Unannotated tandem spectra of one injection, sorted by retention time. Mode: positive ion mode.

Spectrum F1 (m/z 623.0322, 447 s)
289.9313:6 331.9438:12 351.9525:9 353.9462:6 393.9636:23 413.9694:14 415.9668:13 455.9818:20 475.9892:22 477.9848:41 540.0042:95 541.0060:10 558.0150:32 623.0320:100

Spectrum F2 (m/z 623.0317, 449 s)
289.9315:7 331.9436:11 351.9489:8 393.9622:19 413.9703:12 415.9663:13 455.9835:16 457.9791:5 475.9893:16 477.9846:31 540.0037:75 541.0046:7 558.0150:27 623.0312:100

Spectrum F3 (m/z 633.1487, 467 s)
158.9478:3 184.8668:11 200.9362:3 226.8624:5 252.8615:3 346.7813:6 357.0628:5 633.1491:100

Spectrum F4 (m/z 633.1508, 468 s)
184.8694:3 223.0467:1 281.0386:1 284.8008:1 299.0470:1 301.0460:1 355.0592:1 357.0549:1 362.8448:1 404.7393:1 431.0727:1 498.2027:1 617.1373:1 633.1502:100

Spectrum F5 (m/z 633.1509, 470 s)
90.9480:2 158.9405:4 184.8676:4 226.9317:2 232.9628:1 252.8624:2 294.8532:1 346.7779:1 504.2407:1 633.1497:100

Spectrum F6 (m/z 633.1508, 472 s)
100.0851:3 182.8741:4 184.8697:18 185.8670:3 252.8553:4 284.8022:7 346.7768:3 352.7991:3 362.8480:4 633.1492:100

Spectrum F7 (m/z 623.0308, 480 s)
289.9302:5 331.9429:8 351.9498:7 393.9622:18 413.9708:12 415.9667:12 455.9832:14 457.9796:5 475.9896:17 477.9856:27 540.0036:82 541.0067:9 558.0157:26 623.0312:100

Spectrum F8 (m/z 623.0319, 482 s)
289.9308:5 331.9432:9 351.9510:7 393.9630:15 413.9712:12 415.9675:10 455.9825:18 457.9808:6 475.9897:11 477.9858:31 540.0023:85 541.0064:10 558.0155:25 623.0315:100

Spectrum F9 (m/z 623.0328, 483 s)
331.9438:8 351.9500:5 393.9610:13 413.9723:7 415.9648:8 455.9833:12 457.9784:5 475.9894:14 477.9843:25 540.0046:69 541.0069:6 558.0148:23 623.0313:100

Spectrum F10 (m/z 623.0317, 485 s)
289.9311:7 331.9435:9 351.9491:8 393.9638:17 413.9691:11 415.9677:11 455.9820:17 457.9807:6 475.9889:17 477.9849:33 540.0038:79 541.0073:8 558.0151:25 623.0319:100

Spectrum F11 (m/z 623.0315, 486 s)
289.9305:7 331.9446:14 351.9515:9 393.9630:19 413.9732:13 415.9664:13 455.9822:17 457.9792:6 475.9892:19 477.9853:34 540.0038:91 541.0062:11 558.0140:29 623.0319:100

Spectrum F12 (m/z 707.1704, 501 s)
90.9478:2 184.8686:6 185.8689:2 200.9382:2 223.0466:2 245.1366:2 284.8051:4 356.0622:2 358.0505:2 373.0862:2 446.7215:2 448.7078:2 591.1539:2 707.1708:100

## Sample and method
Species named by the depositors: Rivulariaceae
Instrument: maXis
Preparation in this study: Cyanobacteria extracts and SPE fractions; UltiMate 3000 UPLC, Kinetex 1.7 um C18 column (50x2.1 mm), maXis Impact HD Q-TOF, ESI.
Sample: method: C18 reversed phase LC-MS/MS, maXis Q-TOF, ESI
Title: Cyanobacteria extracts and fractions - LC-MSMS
